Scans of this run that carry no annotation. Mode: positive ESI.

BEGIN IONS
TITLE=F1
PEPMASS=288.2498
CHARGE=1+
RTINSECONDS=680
106.085 999
178.068 110
227.198 380
270.239 44
288.250 325
END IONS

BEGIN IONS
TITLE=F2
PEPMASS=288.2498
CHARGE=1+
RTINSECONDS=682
106.030 999
227.176 420
228.103 51
270.179 311
271.160 159
END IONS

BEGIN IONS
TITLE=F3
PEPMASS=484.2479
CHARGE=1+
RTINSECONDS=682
133.084 54
155.105 78
225.109 999
395.201 217
END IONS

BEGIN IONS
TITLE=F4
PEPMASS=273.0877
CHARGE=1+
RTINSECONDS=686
104.106 9
116.967 36
214.249 12
255.171 28
273.087 999
END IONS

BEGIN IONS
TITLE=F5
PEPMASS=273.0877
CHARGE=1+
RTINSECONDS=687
159.098 81
165.129 72
169.094 51
173.930 46
189.103 114
191.224 89
195.084 67
201.177 72
214.091 81
214.967 101
228.095 54
228.886 91
231.027 149
238.223 52
241.150 102
245.166 79
255.141 999
256.150 274
END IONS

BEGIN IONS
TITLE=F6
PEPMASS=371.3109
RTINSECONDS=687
101.058 80
105.032 47
111.043 198
116.966 120
129.053 233
147.063 49
195.033 999
268.260 233
268.946 70
310.992 80
329.002 82
361.958 50
END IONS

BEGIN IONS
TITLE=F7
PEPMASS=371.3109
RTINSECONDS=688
128.974 255
146.994 204
241.146 334
259.101 999
268.224 207
315.197 40
328.978 137
353.201 196
354.217 54
355.048 214
END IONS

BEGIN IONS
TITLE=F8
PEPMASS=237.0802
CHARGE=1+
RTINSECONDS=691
116.966 830
134.977 106
195.033 999
237.080 55
END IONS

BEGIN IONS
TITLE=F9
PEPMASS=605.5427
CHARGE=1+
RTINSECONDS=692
93.069 53
95.084 427
97.100 214
103.038 19
107.084 55
109.100 317
111.078 21
111.115 138
121.099 181
123.115 173
125.131 19
135.115 195
137.131 74
149.130 78
151.146 48
153.125 36
163.146 37
165.161 45
179.177 17
247.238 83
249.254 21
265.249 220
267.265 89
605.541 999
END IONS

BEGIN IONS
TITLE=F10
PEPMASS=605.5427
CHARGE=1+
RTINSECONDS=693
165.081 53
206.994 46
247.279 67
252.178 45
265.222 309
303.857 70
321.349 84
322.106 47
363.201 53
390.337 49
423.428 126
450.988 49
462.412 105
516.429 68
521.052 82
529.033 61
531.531 100
545.110 119
546.328 85
547.410 190
560.278 54
560.937 90
570.192 94
577.327 54
587.290 278
588.427 999
596.841 276
597.479 154
END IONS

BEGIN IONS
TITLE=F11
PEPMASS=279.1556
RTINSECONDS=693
95.084 999
105.033 165
107.084 160
109.100 770
121.100 221
123.079 116
123.115 838
133.099 157
135.115 356
137.131 548
147.115 153
149.021 931
149.130 206
151.146 236
159.114 147
161.057 262
161.131 119
163.146 143
167.104 112
173.130 224
177.125 154
187.146 202
191.140 166
195.135 227
209.151 300
223.166 161
243.208 230
261.217 616
END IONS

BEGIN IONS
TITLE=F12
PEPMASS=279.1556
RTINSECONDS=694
123.127 54
137.168 121
149.059 162
161.186 54
163.162 53
165.072 60
166.937 107
173.072 44
205.065 999
209.173 109
219.149 67
223.124 105
233.184 135
237.100 84
243.151 349
261.215 611
262.100 76
END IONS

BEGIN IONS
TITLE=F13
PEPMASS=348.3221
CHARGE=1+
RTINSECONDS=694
117.068 127
119.084 163
135.079 845
136.060 139
212.234 380
214.250 66
348.321 999
END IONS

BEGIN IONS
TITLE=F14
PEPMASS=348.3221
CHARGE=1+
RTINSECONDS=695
135.124 491
136.029 227
137.021 83
199.091 80
203.207 86
212.207 935
213.261 127
228.252 144
229.210 352
251.228 121
262.998 329
278.088 82
285.178 132
288.106 185
290.199 158
291.230 121
295.139 80
299.791 81
303.115 98
304.154 75
305.090 251
312.318 74
313.186 105
316.385 153
319.216 116
330.332 932
331.237 999
340.355 215
END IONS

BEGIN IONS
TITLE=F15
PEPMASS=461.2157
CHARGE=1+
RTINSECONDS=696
165.029 119
241.059 31
297.121 58
353.183 551
405.153 200
461.216 999
END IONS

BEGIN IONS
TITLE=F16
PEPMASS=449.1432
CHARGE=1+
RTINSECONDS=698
147.115 165
260.989 999
337.019 571
393.081 838
409.782 53
449.143 856
END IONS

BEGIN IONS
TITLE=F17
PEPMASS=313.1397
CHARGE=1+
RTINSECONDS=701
91.053 999
95.084 146
98.961 61
101.058 150
105.032 383
105.068 69
107.048 287
109.100 177
111.043 415
117.068 339
129.053 307
129.068 163
149.022 420
175.013 112
181.099 76
183.099 214
193.098 211
201.044 73
202.919 95
207.114 163
209.093 145
217.099 195
255.886 600
271.163 137
273.893 67
283.026 70
295.145 104
295.204 105
END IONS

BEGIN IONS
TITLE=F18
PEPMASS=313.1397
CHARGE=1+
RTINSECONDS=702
91.059 129
129.065 141
149.056 209
183.095 140
201.149 88
205.002 999
207.063 174
235.199 83
239.103 137
253.260 116
257.065 60
266.223 44
295.146 402
END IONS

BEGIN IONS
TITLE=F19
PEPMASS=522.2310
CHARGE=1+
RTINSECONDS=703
337.176 157
449.124 999
464.035 44
466.160 142
504.183 177
505.154 710
513.591 58
END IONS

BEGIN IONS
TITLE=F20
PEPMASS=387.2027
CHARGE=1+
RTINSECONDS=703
105.032 93
128.953 67
175.012 85
221.117 46
227.926 57
229.096 169
231.075 58
235.028 46
255.742 56
268.261 49
275.066 65
331.126 999
END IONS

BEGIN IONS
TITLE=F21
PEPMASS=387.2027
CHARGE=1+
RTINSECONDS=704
233.200 51
255.099 90
257.105 54
273.050 51
285.253 129
289.182 43
299.276 97
301.304 52
302.034 53
313.069 72
327.066 315
328.064 45
331.111 999
341.300 73
342.112 42
346.138 75
350.235 60
351.148 54
355.234 57
360.066 104
369.260 502
370.284 410
END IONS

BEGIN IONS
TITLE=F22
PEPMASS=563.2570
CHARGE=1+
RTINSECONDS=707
251.067 137
363.097 132
400.443 217
416.194 579
441.728 138
451.262 173
475.144 246
479.139 216
489.191 169
491.971 153
499.556 180
503.099 430
503.900 229
504.900 201
505.660 184
507.165 772
518.682 370
519.327 198
520.141 262
521.202 162
522.397 145
525.301 226
533.104 140
541.197 148
544.652 254
545.325 999
546.121 456
554.640 237
END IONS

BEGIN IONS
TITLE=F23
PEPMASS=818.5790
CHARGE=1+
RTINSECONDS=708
633.623 999
731.403 139
800.414 47
801.599 75
END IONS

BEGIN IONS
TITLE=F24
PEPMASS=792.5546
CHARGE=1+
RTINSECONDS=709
376.271 53
438.301 45
526.286 44
605.584 211
606.496 137
607.650 999
662.016 46
689.429 62
694.778 91
705.545 128
750.455 49
757.387 68
764.623 44
774.074 45
775.443 407
END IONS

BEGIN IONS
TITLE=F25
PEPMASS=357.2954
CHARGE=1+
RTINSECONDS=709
105.032 85
115.037 231
227.922 218
237.918 61
267.964 317
298.842 43
316.854 999
317.855 44
326.849 214
END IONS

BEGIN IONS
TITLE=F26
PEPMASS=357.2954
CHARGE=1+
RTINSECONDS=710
113.122 104
114.989 422
132.974 178
227.053 193
245.103 999
297.114 78
301.166 51
321.244 43
339.175 199
340.243 105
341.027 201
END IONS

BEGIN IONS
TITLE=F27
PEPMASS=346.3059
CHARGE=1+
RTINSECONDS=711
105.068 31
114.090 10
119.084 61
133.063 204
183.172 38
211.203 18
212.234 249
227.198 27
346.305 999
END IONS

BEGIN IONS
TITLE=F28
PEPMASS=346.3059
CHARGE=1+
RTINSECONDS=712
164.123 186
183.156 593
185.185 42
209.068 42
210.174 105
211.151 117
212.228 443
213.251 58
224.212 66
226.137 137
227.153 389
242.185 43
247.195 46
248.120 82
253.189 79
283.228 135
286.030 367
288.081 79
288.938 69
290.093 164
301.129 67
302.041 72
304.211 54
309.795 42
311.135 131
316.194 55
328.257 999
329.246 644
END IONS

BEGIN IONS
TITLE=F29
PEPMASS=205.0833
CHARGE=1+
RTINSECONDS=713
121.049 133
145.072 132
146.958 47
149.102 999
162.972 85
164.000 274
177.207 78
187.217 361
188.024 375
202.025 124
202.945 77
END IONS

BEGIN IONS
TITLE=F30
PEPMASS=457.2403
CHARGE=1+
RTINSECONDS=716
253.250 172
267.266 86
285.249 134
289.072 89
325.247 107
335.062 134
337.245 239
358.290 208
359.344 301
369.174 121
372.167 490
375.220 116
383.212 234
391.251 102
394.191 107
397.196 428
398.079 117
399.075 293
411.298 109
412.277 189
413.468 151
415.117 142
421.402 103
429.713 202
434.258 92
439.169 999
448.052 174
448.793 429
END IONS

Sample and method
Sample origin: Homo sapiens
MS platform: LTQ Orbitrap Velos
Study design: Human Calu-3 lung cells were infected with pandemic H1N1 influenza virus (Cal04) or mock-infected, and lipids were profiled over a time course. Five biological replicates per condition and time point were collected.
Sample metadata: treatment: mock infection; material: cultured lung cells, lipid extract; time: 48 h; extract: MPLEx chloroform/methanol, organic phase (lipids); method: lipidomics LC-MS/MS, positive mode, C18 column, LTQ Orbitrap Velos; strain: Calu-3
Study: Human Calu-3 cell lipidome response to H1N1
